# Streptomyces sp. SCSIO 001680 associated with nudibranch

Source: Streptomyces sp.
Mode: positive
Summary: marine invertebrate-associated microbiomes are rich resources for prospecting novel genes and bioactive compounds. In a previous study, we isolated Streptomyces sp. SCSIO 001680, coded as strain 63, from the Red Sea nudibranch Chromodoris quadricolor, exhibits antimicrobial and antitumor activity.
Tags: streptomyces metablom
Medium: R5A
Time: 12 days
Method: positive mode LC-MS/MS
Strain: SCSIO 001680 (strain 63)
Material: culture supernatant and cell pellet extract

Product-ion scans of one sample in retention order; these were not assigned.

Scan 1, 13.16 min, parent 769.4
m/z 109.1 : 24.2, 123.1 : 12.7, 125.2 : 18.3, 137.1 : 49.8, 139.1 : 19.6, 149.2 : 16.6, 153.1 : 15.7, 165.1 : 12.0, 245.2 : 11.3, 263.2 : 100.0, 317.2 : 18.9, 349.2 : 12.7, 381.2 : 10.1, 393.2 : 10.2, 579.3 : 14.3, 643.4 : 18.1, 675.4 : 12.3, 769.4 : 10.5

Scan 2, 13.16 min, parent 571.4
m/z 84.1 : 30.1, 97.2 : 9.7, 98.1 : 68.7, 115.2 : 79.8, 116.2 : 3.5, 130.1 : 60.9, 144.1 : 68.6, 161.1 : 100.0, 187.1 : 8.4, 212.2 : 6.9, 337.3 : 6.5, 341.3 : 32.1, 355.3 : 76.2, 373.3 : 35.5, 571.4 : 77.5

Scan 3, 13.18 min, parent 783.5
m/z 99.1 : 15.9, 109.1 : 25.3, 123.1 : 29.7, 125.2 : 15.1, 137.1 : 66.4, 139.1 : 23.6, 149.2 : 22.7, 151.1 : 17.0, 153.1 : 18.6, 179.2 : 28.5, 263.2 : 100.0, 331.2 : 35.7, 363.2 : 16.9, 407.2 : 22.2, 625.4 : 15.5, 657.4 : 14.4, 721.4 : 22.2, 783.4 : 23.6

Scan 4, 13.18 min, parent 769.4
m/z 109.1 : 26.5, 123.1 : 15.5, 125.2 : 20.8, 135.1 : 11.3, 137.1 : 52.5, 139.1 : 21.8, 149.2 : 18.4, 153.1 : 13.8, 165.1 : 13.4, 245.2 : 11.1, 263.2 : 100.0, 317.2 : 18.5, 349.2 : 12.7, 393.2 : 14.6, 579.3 : 15.4, 643.4 : 20.3, 675.4 : 13.1, 769.4 : 14.4

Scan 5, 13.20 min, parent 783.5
m/z 99.1 : 14.2, 109.1 : 23.9, 123.1 : 26.0, 125.2 : 14.6, 137.1 : 64.3, 139.1 : 22.1, 149.2 : 19.2, 151.1 : 15.1, 153.1 : 18.2, 179.2 : 26.1, 263.2 : 100.0, 331.2 : 37.2, 363.2 : 18.8, 407.2 : 23.7, 625.4 : 17.3, 657.4 : 14.6, 721.4 : 23.9, 783.5 : 23.6

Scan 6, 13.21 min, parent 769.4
m/z 99.1 : 14.2, 109.1 : 22.2, 123.2 : 17.9, 125.2 : 18.1, 135.1 : 13.4, 137.1 : 45.9, 139.1 : 17.5, 149.2 : 15.7, 153.1 : 12.7, 179.2 : 17.8, 245.2 : 12.7, 263.2 : 100.0, 317.2 : 21.1, 349.2 : 15.5, 579.3 : 14.7, 643.4 : 19.0, 707.4 : 16.2, 769.4 : 20.3

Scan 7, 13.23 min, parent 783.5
m/z 99.1 : 14.6, 109.1 : 24.3, 123.1 : 25.1, 137.1 : 62.5, 139.1 : 21.8, 149.2 : 19.3, 153.1 : 17.2, 179.2 : 24.7, 263.2 : 100.0, 264.2 : 16.2, 331.2 : 37.3, 363.2 : 18.3, 407.2 : 26.0, 593.3 : 16.8, 625.4 : 19.6, 657.4 : 17.0, 721.4 : 24.8, 783.4 : 24.8

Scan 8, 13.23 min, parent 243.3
m/z 71.2 : 9.1, 81.2 : 4.2, 89.1 : 12.4, 95.2 : 7.2, 103.2 : 12.2, 109.2 : 3.9, 117.2 : 2.9, 125.2 : 4.5, 139.2 : 4.5, 153.2 : 4.1, 173.2 : 6.2, 187.2 : 6.6, 243.3 : 100.0

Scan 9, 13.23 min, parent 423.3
m/z 93.2 : 20.1, 99.2 : 34.1, 107.2 : 31.3, 109.2 : 68.7, 111.2 : 32.9, 121.2 : 19.6, 127.2 : 34.5, 133.2 : 39.3, 147.2 : 14.8, 151.2 : 17.6, 161.2 : 49.8, 165.2 : 26.4, 179.2 : 37.5, 197.2 : 48.2, 207.2 : 16.4, 305.2 : 49.0, 373.3 : 36.1, 391.3 : 100.0

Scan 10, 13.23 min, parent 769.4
m/z 99.1 : 18.8, 109.2 : 22.0, 123.1 : 28.0, 137.1 : 49.5, 139.1 : 22.8, 149.2 : 20.2, 179.2 : 35.7, 249.2 : 18.9, 263.2 : 100.0, 317.2 : 27.7, 349.2 : 20.6, 393.2 : 16.7, 579.3 : 15.6, 611.4 : 17.2, 643.4 : 23.7, 675.4 : 18.6, 707.4 : 23.4, 769.4 : 32.5

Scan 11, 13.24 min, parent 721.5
m/z 99.1 : 22.2, 109.1 : 33.8, 111.2 : 20.1, 123.2 : 44.5, 135.1 : 19.0, 137.1 : 62.6, 139.1 : 22.2, 149.2 : 36.3, 179.2 : 45.8, 263.2 : 100.0, 331.2 : 72.9, 363.2 : 40.3, 395.3 : 29.5, 593.3 : 20.0, 625.4 : 22.8, 657.4 : 23.7, 689.4 : 23.2, 721.4 : 30.5

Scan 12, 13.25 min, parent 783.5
m/z 109.1 : 23.0, 123.1 : 25.6, 137.1 : 61.0, 139.1 : 20.6, 149.2 : 17.5, 153.1 : 17.5, 179.2 : 26.9, 263.2 : 100.0, 264.2 : 17.0, 331.2 : 39.1, 363.2 : 19.6, 407.2 : 28.9, 593.3 : 19.3, 625.4 : 22.2, 657.4 : 19.1, 689.4 : 16.2, 721.5 : 28.4, 783.4 : 27.4

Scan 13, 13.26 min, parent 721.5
m/z 99.1 : 24.0, 109.2 : 35.3, 123.1 : 48.6, 125.2 : 22.7, 135.1 : 20.9, 137.1 : 55.2, 139.1 : 28.3, 149.2 : 39.2, 179.2 : 46.5, 263.2 : 100.0, 331.2 : 73.5, 363.2 : 40.5, 395.3 : 32.9, 593.3 : 22.8, 625.4 : 21.8, 657.4 : 25.9, 689.4 : 20.8, 721.4 : 30.9

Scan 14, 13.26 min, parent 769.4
m/z 99.1 : 25.2, 109.1 : 28.0, 123.1 : 32.6, 135.1 : 22.6, 137.1 : 62.9, 139.1 : 23.0, 149.2 : 29.9, 179.2 : 37.4, 249.2 : 39.6, 263.2 : 100.0, 317.2 : 32.4, 349.2 : 23.3, 393.2 : 20.8, 611.4 : 21.7, 643.4 : 28.5, 675.4 : 20.3, 707.4 : 31.3, 769.4 : 47.3

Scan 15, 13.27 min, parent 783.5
m/z 109.1 : 23.4, 123.1 : 23.7, 137.1 : 59.7, 139.1 : 21.6, 149.2 : 17.8, 153.1 : 16.2, 179.2 : 25.1, 263.2 : 100.0, 264.2 : 16.1, 331.2 : 39.1, 363.2 : 19.5, 407.2 : 26.8, 593.3 : 19.1, 625.4 : 21.4, 657.4 : 18.7, 689.4 : 15.3, 721.5 : 27.4, 783.4 : 26.0

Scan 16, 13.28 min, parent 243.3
m/z 71.2 : 10.1, 85.2 : 17.3, 97.2 : 6.0, 103.2 : 10.5, 109.2 : 4.1, 117.2 : 3.6, 135.2 : 5.2, 153.2 : 5.7, 187.2 : 7.9, 243.3 : 100.0

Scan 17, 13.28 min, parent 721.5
m/z 99.1 : 20.8, 109.1 : 35.3, 123.1 : 43.9, 125.2 : 22.9, 135.1 : 19.2, 137.1 : 56.8, 139.1 : 26.4, 149.2 : 39.8, 153.1 : 17.7, 179.2 : 50.0, 263.2 : 100.0, 331.2 : 67.4, 363.2 : 43.7, 395.3 : 33.8, 625.4 : 19.8, 657.4 : 27.8, 689.4 : 23.5, 721.4 : 29.0

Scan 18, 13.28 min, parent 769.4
m/z 99.1 : 37.1, 109.1 : 36.3, 123.1 : 41.4, 135.1 : 28.5, 137.1 : 86.5, 139.1 : 28.5, 149.1 : 36.4, 153.1 : 26.6, 179.2 : 55.4, 249.2 : 78.8, 263.2 : 100.0, 317.2 : 32.1, 331.2 : 31.9, 349.2 : 25.7, 611.4 : 27.8, 643.4 : 32.8, 707.4 : 47.9, 769.4 : 60.4

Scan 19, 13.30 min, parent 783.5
m/z 99.1 : 16.2, 109.1 : 23.2, 123.1 : 24.5, 137.1 : 60.2, 139.1 : 21.0, 149.2 : 18.2, 153.1 : 17.5, 179.2 : 25.2, 263.2 : 100.0, 264.2 : 15.8, 331.2 : 38.1, 363.2 : 19.6, 407.2 : 28.1, 593.3 : 17.3, 625.4 : 19.6, 657.4 : 17.2, 721.5 : 26.5, 783.5 : 25.0

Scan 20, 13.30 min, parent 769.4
m/z 99.1 : 35.1, 109.1 : 39.6, 123.1 : 42.8, 135.1 : 27.6, 137.1 : 94.7, 139.1 : 33.7, 149.2 : 34.7, 179.2 : 55.3, 249.2 : 89.0, 263.2 : 100.0, 317.2 : 36.4, 331.2 : 31.2, 579.3 : 27.6, 611.4 : 29.9, 643.4 : 36.3, 675.4 : 27.2, 707.4 : 51.9, 769.4 : 69.7

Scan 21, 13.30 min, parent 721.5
m/z 99.1 : 22.6, 109.1 : 37.4, 111.2 : 20.2, 123.2 : 54.1, 125.2 : 21.1, 135.1 : 20.5, 137.1 : 65.3, 139.1 : 27.9, 149.2 : 47.2, 179.2 : 56.3, 263.2 : 100.0, 331.2 : 74.0, 363.2 : 43.6, 395.3 : 34.4, 625.4 : 20.3, 657.4 : 25.0, 689.4 : 25.6, 721.4 : 32.6

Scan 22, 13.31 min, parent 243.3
m/z 89.1 : 15.2, 103.2 : 11.2, 135.2 : 5.3, 187.2 : 6.4, 243.3 : 100.0

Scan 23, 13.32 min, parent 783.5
m/z 99.1 : 15.4, 109.1 : 23.8, 123.1 : 24.3, 137.1 : 62.8, 139.1 : 21.1, 149.2 : 18.3, 153.1 : 17.1, 179.2 : 24.9, 263.2 : 100.0, 264.2 : 15.7, 331.2 : 38.0, 363.2 : 19.5, 407.2 : 25.6, 593.3 : 17.0, 625.4 : 21.2, 657.4 : 17.8, 721.4 : 26.1, 783.4 : 26.0

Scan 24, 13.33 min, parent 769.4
m/z 99.1 : 27.5, 109.2 : 30.6, 123.1 : 37.5, 137.1 : 54.0, 139.1 : 22.3, 149.2 : 26.9, 179.2 : 40.4, 249.2 : 37.6, 263.2 : 100.0, 317.2 : 33.6, 349.2 : 31.7, 393.2 : 22.7, 579.3 : 21.5, 611.4 : 22.8, 643.4 : 29.0, 675.4 : 21.7, 707.4 : 32.0, 769.4 : 50.8

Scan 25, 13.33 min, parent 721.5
m/z 99.1 : 22.7, 109.2 : 41.0, 123.1 : 47.4, 125.2 : 20.0, 135.1 : 27.4, 137.1 : 74.1, 139.1 : 31.7, 149.2 : 40.8, 179.2 : 59.3, 263.2 : 100.0, 331.2 : 79.7, 363.2 : 32.5, 395.3 : 22.9, 593.3 : 24.4, 625.4 : 24.0, 657.4 : 27.7, 689.4 : 24.1, 721.4 : 38.8

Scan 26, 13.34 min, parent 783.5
m/z 109.1 : 23.8, 123.1 : 25.5, 137.1 : 60.4, 139.1 : 20.5, 149.2 : 18.6, 151.1 : 14.8, 153.1 : 16.7, 179.2 : 25.4, 263.2 : 100.0, 264.2 : 16.6, 331.2 : 37.5, 363.2 : 18.4, 407.2 : 27.3, 593.3 : 17.5, 625.4 : 20.1, 657.4 : 17.8, 721.4 : 27.9, 783.4 : 27.1

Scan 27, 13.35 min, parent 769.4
m/z 99.1 : 21.5, 109.2 : 25.7, 123.1 : 38.3, 125.2 : 15.1, 137.1 : 28.4, 139.1 : 14.2, 149.2 : 22.2, 179.2 : 29.9, 263.2 : 100.0, 317.2 : 37.7, 349.2 : 33.4, 393.2 : 26.5, 579.3 : 17.4, 611.4 : 22.5, 643.4 : 25.4, 675.4 : 19.2, 707.4 : 25.5, 769.4 : 41.5

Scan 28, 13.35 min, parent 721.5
m/z 99.1 : 21.9, 109.2 : 40.5, 123.1 : 48.2, 135.1 : 22.2, 137.1 : 67.1, 139.1 : 33.2, 149.2 : 33.3, 151.1 : 17.4, 153.1 : 17.2, 179.2 : 49.0, 263.2 : 100.0, 331.2 : 66.2, 363.2 : 29.1, 593.3 : 24.9, 625.4 : 27.8, 657.4 : 24.2, 689.4 : 20.5, 721.4 : 33.4

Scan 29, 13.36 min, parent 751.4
m/z 71.1 : 12.0, 109.2 : 21.4, 123.1 : 25.2, 125.2 : 7.8, 135.1 : 7.2, 137.1 : 29.7, 139.1 : 11.4, 149.2 : 19.9, 175.2 : 8.0, 179.2 : 19.6, 193.2 : 7.2, 245.2 : 8.0, 263.2 : 100.0, 331.2 : 8.3, 393.2 : 10.1, 425.2 : 14.0, 457.2 : 7.8, 751.4 : 24.9

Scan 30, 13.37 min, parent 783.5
m/z 109.1 : 25.4, 123.1 : 24.9, 137.1 : 61.5, 139.1 : 21.3, 149.2 : 17.9, 153.1 : 16.9, 179.2 : 26.0, 263.2 : 100.0, 264.2 : 17.0, 331.2 : 38.7, 363.2 : 19.7, 407.2 : 27.9, 593.3 : 19.3, 625.4 : 22.4, 657.4 : 19.7, 689.4 : 15.6, 721.4 : 29.3, 783.4 : 26.7

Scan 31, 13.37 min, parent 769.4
m/z 99.1 : 18.9, 109.2 : 27.2, 123.1 : 40.7, 125.2 : 14.9, 137.1 : 28.0, 139.1 : 13.2, 149.2 : 22.0, 179.2 : 30.3, 263.2 : 100.0, 317.2 : 37.1, 349.2 : 33.9, 393.2 : 27.0, 579.3 : 18.0, 611.4 : 22.9, 643.4 : 23.9, 675.4 : 16.7, 707.4 : 24.4, 769.4 : 37.7

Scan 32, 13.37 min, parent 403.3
m/z 81.2 : 18.8, 95.2 : 36.7, 99.1 : 25.8, 107.2 : 27.7, 109.2 : 29.6, 121.2 : 23.9, 125.2 : 26.3, 133.2 : 14.4, 135.2 : 16.1, 141.2 : 10.5, 147.2 : 13.3, 149.2 : 13.1, 159.2 : 7.5, 161.2 : 8.1, 175.2 : 7.8, 313.3 : 15.0, 331.3 : 16.2, 403.3 : 100.0

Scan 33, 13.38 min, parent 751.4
m/z 71.1 : 10.9, 99.1 : 5.7, 109.2 : 18.4, 123.1 : 22.7, 135.1 : 6.1, 137.1 : 26.6, 139.1 : 11.4, 149.2 : 17.6, 151.2 : 6.8, 155.1 : 4.9, 177.1 : 4.6, 179.2 : 18.9, 193.2 : 5.8, 263.2 : 100.0, 425.2 : 14.6, 457.2 : 6.2, 687.4 : 6.5, 751.4 : 17.7

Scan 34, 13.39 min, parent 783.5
m/z 109.1 : 23.8, 123.1 : 25.1, 137.1 : 63.1, 139.1 : 21.3, 149.2 : 18.0, 153.1 : 17.0, 179.2 : 26.3, 263.2 : 100.0, 264.2 : 17.9, 331.2 : 39.8, 363.2 : 19.2, 407.2 : 28.7, 593.3 : 20.1, 625.4 : 22.7, 657.4 : 19.8, 689.4 : 15.6, 721.4 : 29.6, 783.4 : 28.0

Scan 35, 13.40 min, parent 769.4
m/z 99.1 : 20.4, 109.2 : 28.0, 123.1 : 36.4, 125.2 : 15.1, 137.1 : 31.8, 139.1 : 15.8, 149.2 : 22.9, 179.2 : 33.0, 263.2 : 100.0, 317.2 : 34.7, 349.2 : 26.3, 393.2 : 18.9, 579.3 : 15.4, 611.4 : 16.5, 643.4 : 22.4, 675.4 : 16.1, 707.4 : 21.6, 769.4 : 32.8

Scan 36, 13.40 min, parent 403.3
m/z 81.2 : 16.6, 93.2 : 18.3, 95.2 : 31.1, 99.1 : 24.6, 107.2 : 27.2, 109.2 : 26.0, 113.2 : 7.1, 121.2 : 23.8, 125.2 : 23.7, 133.2 : 13.2, 135.2 : 19.1, 141.2 : 11.1, 147.2 : 12.6, 149.2 : 10.8, 313.3 : 13.6, 331.3 : 13.6, 385.3 : 7.7, 403.3 : 100.0

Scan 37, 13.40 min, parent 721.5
m/z 99.1 : 27.8, 109.1 : 38.5, 123.1 : 57.2, 125.2 : 23.3, 135.1 : 24.5, 137.1 : 82.8, 139.1 : 31.4, 149.2 : 39.6, 153.1 : 20.7, 179.2 : 70.4, 263.2 : 100.0, 331.2 : 84.5, 363.2 : 30.3, 593.3 : 28.7, 625.4 : 29.6, 657.4 : 30.7, 689.4 : 23.1, 721.4 : 40.3

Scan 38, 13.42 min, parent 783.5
m/z 109.1 : 24.4, 123.1 : 25.0, 137.1 : 59.8, 139.1 : 20.7, 149.2 : 17.7, 153.1 : 16.4, 179.2 : 25.2, 263.2 : 100.0, 264.2 : 16.3, 331.2 : 37.6, 363.2 : 19.4, 407.2 : 27.5, 593.3 : 20.4, 625.4 : 22.8, 657.4 : 19.9, 689.4 : 17.0, 721.4 : 29.8, 783.4 : 28.2

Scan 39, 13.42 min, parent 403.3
m/z 81.2 : 17.1, 95.2 : 36.8, 99.1 : 25.2, 107.2 : 30.2, 109.2 : 27.8, 121.2 : 23.9, 125.2 : 26.5, 135.2 : 21.3, 141.2 : 13.0, 147.2 : 13.4, 149.2 : 13.8, 159.2 : 7.2, 175.2 : 6.5, 177.2 : 5.9, 187.2 : 6.8, 313.3 : 13.5, 331.3 : 14.4, 403.3 : 100.0

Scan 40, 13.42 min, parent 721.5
m/z 99.1 : 29.4, 109.1 : 45.5, 111.2 : 21.4, 123.1 : 55.5, 135.1 : 22.8, 137.1 : 82.9, 139.1 : 30.1, 149.2 : 42.6, 179.2 : 65.0, 263.2 : 100.0, 331.2 : 89.4, 363.2 : 37.5, 395.3 : 20.5, 593.3 : 30.7, 625.4 : 28.2, 657.4 : 32.3, 689.4 : 25.3, 721.4 : 44.8

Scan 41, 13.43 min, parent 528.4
m/z 91.1 : 3.6, 105.1 : 4.7, 119.2 : 4.7, 131.2 : 3.4, 156.1 : 19.1, 168.1 : 3.9, 172.1 : 14.8, 174.1 : 8.5, 182.1 : 6.8, 194.1 : 8.4, 196.2 : 22.4, 210.2 : 16.3, 212.1 : 37.8, 226.2 : 11.6, 322.2 : 8.3, 492.3 : 7.5, 510.3 : 16.0, 528.3 : 100.0

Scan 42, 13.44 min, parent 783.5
m/z 109.1 : 23.1, 123.1 : 23.8, 137.1 : 58.1, 139.1 : 20.2, 149.2 : 17.6, 153.1 : 16.7, 179.2 : 24.8, 263.2 : 100.0, 264.2 : 16.3, 331.2 : 38.7, 363.2 : 19.4, 407.2 : 28.7, 593.3 : 21.2, 625.4 : 24.2, 657.4 : 21.1, 689.4 : 17.8, 721.5 : 31.8, 783.4 : 29.4

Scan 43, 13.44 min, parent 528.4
m/z 105.1 : 4.9, 145.2 : 3.8, 156.1 : 19.5, 168.1 : 3.9, 172.1 : 13.6, 174.1 : 7.6, 182.1 : 7.0, 194.1 : 6.5, 196.2 : 20.0, 197.2 : 4.5, 209.2 : 5.7, 210.2 : 14.8, 212.1 : 32.8, 226.2 : 10.3, 322.2 : 7.9, 492.3 : 5.8, 510.3 : 17.8, 528.3 : 100.0

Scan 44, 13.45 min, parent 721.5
m/z 99.1 : 27.1, 109.1 : 46.3, 123.2 : 54.9, 135.1 : 22.2, 137.1 : 88.6, 139.1 : 27.9, 149.2 : 38.1, 151.1 : 20.2, 179.2 : 59.1, 263.2 : 100.0, 331.2 : 89.1, 363.2 : 37.1, 395.3 : 20.7, 593.3 : 29.8, 625.4 : 32.3, 657.4 : 29.2, 689.4 : 20.8, 721.4 : 38.7

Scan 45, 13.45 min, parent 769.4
m/z 97.1 : 16.5, 109.2 : 37.7, 111.2 : 19.0, 123.1 : 30.9, 125.2 : 19.2, 135.1 : 20.7, 137.1 : 73.7, 139.1 : 25.0, 149.2 : 32.3, 155.1 : 16.9, 179.2 : 35.2, 263.2 : 100.0, 265.2 : 24.5, 381.2 : 20.7, 643.4 : 25.0, 675.4 : 22.4, 707.4 : 25.0, 769.4 : 24.0

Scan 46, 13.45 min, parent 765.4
m/z 71.1 : 9.5, 109.1 : 18.3, 123.2 : 15.9, 125.2 : 8.9, 133.2 : 6.4, 137.1 : 56.6, 139.1 : 12.6, 149.2 : 24.2, 153.1 : 6.8, 179.2 : 18.1, 183.1 : 7.4, 245.2 : 6.5, 263.2 : 100.0, 331.2 : 18.9, 343.2 : 6.9, 407.2 : 13.7, 471.3 : 6.6, 765.4 : 16.0

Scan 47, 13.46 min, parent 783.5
m/z 109.1 : 24.3, 123.1 : 24.3, 137.1 : 61.0, 139.1 : 21.2, 149.2 : 18.6, 153.1 : 17.5, 179.2 : 26.4, 263.2 : 100.0, 264.2 : 17.7, 331.2 : 38.7, 363.2 : 20.3, 407.2 : 28.9, 593.3 : 21.7, 625.4 : 26.0, 657.4 : 22.1, 689.4 : 17.1, 721.5 : 31.5, 783.5 : 29.5

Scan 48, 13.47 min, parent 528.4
m/z 105.1 : 3.6, 156.1 : 13.7, 158.2 : 4.0, 172.1 : 9.3, 173.1 : 5.0, 174.1 : 5.4, 182.1 : 4.9, 194.1 : 5.3, 196.2 : 13.6, 208.2 : 3.5, 209.2 : 3.6, 210.2 : 10.0, 212.1 : 25.0, 226.2 : 7.4, 322.2 : 6.6, 492.3 : 6.2, 510.3 : 17.8, 528.4 : 100.0

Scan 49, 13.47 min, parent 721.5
m/z 99.1 : 27.8, 109.1 : 39.0, 123.1 : 62.2, 125.2 : 24.0, 135.1 : 25.7, 137.1 : 76.7, 139.1 : 30.9, 149.2 : 43.2, 179.2 : 63.2, 263.2 : 100.0, 331.2 : 93.9, 363.2 : 35.6, 395.3 : 22.2, 593.3 : 33.9, 625.4 : 33.6, 657.4 : 29.0, 689.4 : 20.7, 721.5 : 34.9

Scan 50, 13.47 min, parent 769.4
m/z 97.1 : 16.2, 109.2 : 32.7, 111.2 : 18.9, 123.2 : 25.7, 125.2 : 16.9, 133.2 : 13.2, 137.1 : 37.2, 139.1 : 19.4, 149.2 : 25.4, 151.2 : 12.6, 155.1 : 13.3, 179.2 : 26.3, 263.2 : 100.0, 381.2 : 23.4, 643.4 : 23.3, 675.4 : 14.7, 707.4 : 17.9, 769.4 : 24.8

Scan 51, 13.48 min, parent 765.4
m/z 71.1 : 11.2, 109.2 : 17.6, 111.2 : 8.4, 123.1 : 21.8, 125.2 : 7.8, 135.1 : 7.8, 137.1 : 63.5, 139.1 : 15.5, 149.2 : 21.2, 155.1 : 7.2, 179.2 : 18.6, 183.1 : 8.1, 191.2 : 7.0, 263.2 : 100.0, 331.2 : 17.8, 375.2 : 8.1, 439.2 : 14.4, 765.4 : 16.2

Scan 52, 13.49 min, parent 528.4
m/z 156.1 : 14.1, 157.1 : 9.8, 158.2 : 4.3, 172.1 : 10.2, 173.1 : 5.8, 174.1 : 5.7, 182.1 : 5.1, 194.1 : 5.2, 196.2 : 14.6, 209.2 : 3.9, 210.2 : 11.1, 212.1 : 25.7, 226.2 : 7.7, 322.2 : 7.0, 492.3 : 7.4, 510.3 : 21.3, 511.3 : 7.6, 528.4 : 100.0

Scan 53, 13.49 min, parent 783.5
m/z 109.1 : 22.1, 123.1 : 23.6, 137.1 : 57.6, 139.1 : 19.3, 149.2 : 16.5, 153.1 : 15.6, 179.2 : 23.7, 263.2 : 100.0, 264.2 : 17.0, 331.2 : 39.0, 363.2 : 21.2, 407.2 : 29.5, 593.3 : 21.7, 625.4 : 26.3, 657.4 : 21.8, 689.4 : 18.8, 721.5 : 32.6, 783.5 : 30.7

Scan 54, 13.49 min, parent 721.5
m/z 99.1 : 27.0, 109.1 : 36.8, 123.2 : 51.1, 125.2 : 21.4, 135.1 : 25.0, 137.1 : 74.4, 139.1 : 31.1, 149.2 : 36.9, 151.1 : 20.7, 179.2 : 62.1, 263.2 : 100.0, 331.2 : 83.2, 363.2 : 33.3, 593.3 : 29.6, 625.4 : 29.2, 657.4 : 27.7, 689.4 : 21.4, 721.4 : 36.7

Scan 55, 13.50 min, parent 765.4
m/z 71.1 : 10.8, 97.1 : 7.6, 109.2 : 14.4, 123.1 : 20.3, 135.1 : 9.5, 137.1 : 54.1, 139.1 : 15.1, 149.2 : 20.5, 155.1 : 5.6, 179.2 : 21.1, 245.2 : 8.0, 263.2 : 100.0, 331.2 : 23.2, 343.2 : 8.0, 375.2 : 9.7, 439.2 : 13.1, 471.3 : 8.8, 765.4 : 23.3

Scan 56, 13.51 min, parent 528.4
m/z 156.1 : 13.6, 157.1 : 9.4, 158.2 : 4.2, 172.1 : 9.5, 173.1 : 5.4, 174.1 : 5.7, 182.1 : 5.0, 194.1 : 5.1, 196.2 : 14.0, 209.2 : 4.0, 210.2 : 10.8, 212.1 : 24.3, 226.2 : 7.7, 322.2 : 7.2, 492.3 : 7.2, 510.3 : 20.7, 511.3 : 7.2, 528.4 : 100.0

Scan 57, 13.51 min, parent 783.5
m/z 109.1 : 22.4, 123.1 : 23.2, 137.1 : 58.3, 139.1 : 20.1, 149.2 : 16.8, 153.1 : 15.4, 179.2 : 23.4, 263.2 : 100.0, 264.2 : 16.2, 331.2 : 38.4, 363.2 : 20.5, 407.2 : 30.1, 593.3 : 22.3, 625.4 : 26.2, 657.4 : 23.6, 689.4 : 18.1, 721.5 : 33.2, 783.5 : 30.6

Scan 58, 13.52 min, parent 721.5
m/z 99.1 : 22.2, 109.2 : 37.2, 123.2 : 52.2, 125.2 : 19.2, 135.1 : 24.2, 137.1 : 75.3, 139.1 : 30.4, 149.2 : 41.6, 179.2 : 55.8, 193.2 : 18.3, 263.2 : 100.0, 331.2 : 80.1, 363.2 : 31.7, 593.3 : 28.6, 625.4 : 28.5, 657.4 : 26.1, 689.4 : 22.3, 721.4 : 37.1

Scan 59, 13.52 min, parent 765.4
m/z 71.1 : 7.3, 99.1 : 6.5, 109.1 : 16.5, 123.2 : 19.8, 137.1 : 56.9, 139.1 : 17.2, 149.2 : 17.2, 179.2 : 17.3, 193.2 : 7.1, 245.2 : 9.7, 263.2 : 100.0, 331.2 : 25.0, 343.2 : 8.4, 439.2 : 11.8, 471.3 : 9.7, 669.4 : 7.4, 733.4 : 8.0, 765.4 : 23.0

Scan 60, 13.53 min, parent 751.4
m/z 71.1 : 16.3, 109.2 : 19.1, 123.1 : 20.2, 137.1 : 39.3, 139.1 : 21.0, 149.2 : 23.9, 159.2 : 6.4, 179.2 : 24.1, 191.2 : 5.2, 195.2 : 6.6, 263.2 : 100.0, 331.2 : 29.5, 407.2 : 17.7, 669.4 : 7.5
